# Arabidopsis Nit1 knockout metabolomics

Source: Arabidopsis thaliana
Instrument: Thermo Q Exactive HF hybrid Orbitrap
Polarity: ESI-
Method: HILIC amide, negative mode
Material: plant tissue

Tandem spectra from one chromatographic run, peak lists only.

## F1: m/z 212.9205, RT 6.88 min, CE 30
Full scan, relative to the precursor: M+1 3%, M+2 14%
128.9585   100

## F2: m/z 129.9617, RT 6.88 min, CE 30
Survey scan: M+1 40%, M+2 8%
58.8158   100; 100.2601   98

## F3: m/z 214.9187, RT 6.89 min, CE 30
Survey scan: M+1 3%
87.8729   4; 128.9586   100; 130.0867   4; 130.9563   97; 131.0900   20

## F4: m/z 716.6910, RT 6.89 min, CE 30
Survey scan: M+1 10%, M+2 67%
128.9585   100; 212.9206   7; 296.8825   20; 380.8445   4

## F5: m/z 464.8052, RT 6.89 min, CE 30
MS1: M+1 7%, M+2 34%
128.9585   100; 212.9203   4

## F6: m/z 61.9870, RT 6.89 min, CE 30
61.9870   100

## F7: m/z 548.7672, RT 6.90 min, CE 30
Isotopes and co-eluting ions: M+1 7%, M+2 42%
128.9585   100; 212.9207   7; 296.8823   8

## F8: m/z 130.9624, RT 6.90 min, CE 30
67.8910   92; 82.3005   100

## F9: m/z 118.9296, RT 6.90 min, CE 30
88.0377   100

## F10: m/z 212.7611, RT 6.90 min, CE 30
128.9585   100

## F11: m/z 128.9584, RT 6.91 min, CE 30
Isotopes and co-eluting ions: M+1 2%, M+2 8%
55.0034   84; 58.9627   89; 59.3451   98; 59.7515   82; 104.2761   100

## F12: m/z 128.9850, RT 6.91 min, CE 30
94.4344   95; 107.2915   100

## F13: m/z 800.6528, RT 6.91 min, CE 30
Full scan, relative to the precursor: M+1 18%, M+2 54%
128.9585   100; 212.9207   10; 296.8826   25; 380.8438   9

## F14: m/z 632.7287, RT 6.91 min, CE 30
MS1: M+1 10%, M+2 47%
128.9585   100; 212.9206   5; 296.8825   13

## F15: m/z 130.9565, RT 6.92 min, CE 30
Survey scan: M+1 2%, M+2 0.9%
62.0814   85; 73.1240   98; 83.4106   100; 89.0288   92

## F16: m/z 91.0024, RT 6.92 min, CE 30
53.0808   82; 60.2530   74; 61.5296   100; 63.6282   83

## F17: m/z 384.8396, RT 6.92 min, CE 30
53.2173   3; 56.8428   3; 77.6139   3; 84.5971   3; 95.2844   3; 128.9585   100; 130.9562   94; 240.6862   3

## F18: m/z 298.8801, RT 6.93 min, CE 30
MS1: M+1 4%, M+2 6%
128.9585   100; 130.9562   45

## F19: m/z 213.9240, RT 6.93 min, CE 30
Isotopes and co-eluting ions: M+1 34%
128.9581   17; 129.9620   39; 130.0864   100

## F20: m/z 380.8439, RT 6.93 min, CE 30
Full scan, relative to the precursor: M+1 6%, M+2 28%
128.9585   100

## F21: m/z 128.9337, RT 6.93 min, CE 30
52.0769   83; 89.8324   100; 96.8998   84; 110.8242   98; 121.1798   87; 124.7266   86

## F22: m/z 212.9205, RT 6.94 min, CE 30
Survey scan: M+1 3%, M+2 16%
128.9585   100

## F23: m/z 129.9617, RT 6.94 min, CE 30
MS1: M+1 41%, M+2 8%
52.7311   79; 54.1129   99; 56.2584   82; 56.6454   93; 57.0560   94; 57.5283   100; 61.7997   85; 76.8067   85

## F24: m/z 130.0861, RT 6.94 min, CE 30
54.2769   6; 59.3871   6; 88.2467   5; 95.1874   7; 97.8579   6; 119.9278   6; 130.0862   100

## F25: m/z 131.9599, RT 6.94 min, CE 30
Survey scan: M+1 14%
81.8414   93; 85.3862   88; 97.6308   84; 102.5270   87; 114.9558   88; 124.7714   100; 129.9647   89; 130.4561   88

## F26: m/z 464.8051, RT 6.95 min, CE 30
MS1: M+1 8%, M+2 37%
128.9585   100; 212.9206   3

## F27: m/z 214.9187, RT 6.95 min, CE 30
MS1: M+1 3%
82.8807   2; 108.9034   3; 128.9585   100; 130.9562   96; 206.1051   3

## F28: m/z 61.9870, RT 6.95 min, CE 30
61.9870   100

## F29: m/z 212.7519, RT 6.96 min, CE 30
128.9585   100

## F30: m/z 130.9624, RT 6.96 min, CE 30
75.3067   84; 85.8931   97; 92.4041   99; 93.4221   100; 106.5164   93

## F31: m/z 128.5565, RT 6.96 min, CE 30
50.1932   100; 86.7301   100

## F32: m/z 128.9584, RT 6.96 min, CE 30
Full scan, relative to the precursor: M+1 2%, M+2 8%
74.1758   86; 75.6653   64; 75.6788   71; 80.8273   88; 112.4482   89; 119.4636   75; 120.5455   100; 122.8322   67

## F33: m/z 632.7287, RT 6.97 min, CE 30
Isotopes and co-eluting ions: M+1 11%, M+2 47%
128.9585   100; 212.9209   7; 296.8824   14

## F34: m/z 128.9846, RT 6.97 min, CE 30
57.3322   92; 88.8901   81; 106.1425   100

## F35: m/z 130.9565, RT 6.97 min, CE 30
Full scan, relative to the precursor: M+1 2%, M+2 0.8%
52.7090   82; 70.2837   100; 79.7992   97; 96.1064   79; 122.0393   91; 123.0133   83

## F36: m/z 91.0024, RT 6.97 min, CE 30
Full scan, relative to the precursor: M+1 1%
54.6701   100; 75.8259   91; 81.7506   89; 89.4360   90

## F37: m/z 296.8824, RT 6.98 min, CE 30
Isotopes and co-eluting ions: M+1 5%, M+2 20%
128.9585   100; 214.3660   5

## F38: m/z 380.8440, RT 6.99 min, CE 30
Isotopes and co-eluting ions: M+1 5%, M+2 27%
128.9585   100

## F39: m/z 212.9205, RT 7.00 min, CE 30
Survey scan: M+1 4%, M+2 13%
52.9722   6; 64.9689   6; 95.1281   7; 128.9586   100; 147.1005   6; 149.1155   9

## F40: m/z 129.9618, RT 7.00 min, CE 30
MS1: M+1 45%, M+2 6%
62.8603   100; 68.2360   90

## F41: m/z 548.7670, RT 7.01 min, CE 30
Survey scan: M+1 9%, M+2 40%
128.9585   100; 212.9208   7; 296.8819   8

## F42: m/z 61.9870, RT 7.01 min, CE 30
61.9870   100

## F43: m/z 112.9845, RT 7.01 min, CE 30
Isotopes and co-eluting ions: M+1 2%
51.5263   80; 55.2394   69; 62.1322   68; 62.4963   67; 67.8327   80; 72.3988   73; 73.7412   78; 85.0281   100; 102.6171   73; 104.7979   92; 112.9852   94

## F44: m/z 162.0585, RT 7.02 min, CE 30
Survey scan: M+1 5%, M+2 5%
62.6514   5; 66.2839   5; 114.0551   100; 162.0586   67

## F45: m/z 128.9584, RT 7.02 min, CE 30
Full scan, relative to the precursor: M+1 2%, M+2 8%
55.0881   100; 64.6367   97; 77.3013   92

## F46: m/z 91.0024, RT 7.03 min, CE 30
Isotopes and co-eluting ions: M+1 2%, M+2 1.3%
57.3500   100; 62.2761   87

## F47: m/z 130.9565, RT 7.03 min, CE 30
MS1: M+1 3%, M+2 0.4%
51.9097   78; 51.9613   87; 53.0540   92; 54.0119   74; 55.9223   67; 58.0761   73; 60.0081   73; 69.9613   85; 70.9066   79; 77.0362   85; 88.9710   84; 90.0208   88; 99.8598   100; 111.0296   75; 111.0506   83; 116.0729   86

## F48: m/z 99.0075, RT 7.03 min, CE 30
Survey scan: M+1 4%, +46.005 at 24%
54.5970   15; 58.9692   14; 65.7758   14; 69.8303   13; 70.2237   14; 71.0125   100

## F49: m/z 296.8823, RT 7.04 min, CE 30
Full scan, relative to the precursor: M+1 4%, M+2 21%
128.9585   100

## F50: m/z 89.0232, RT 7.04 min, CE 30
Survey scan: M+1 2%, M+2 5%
59.0125   31; 82.0449   22; 89.0232   100

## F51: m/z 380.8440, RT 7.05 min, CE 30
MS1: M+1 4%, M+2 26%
128.9585   100; 321.1220   7
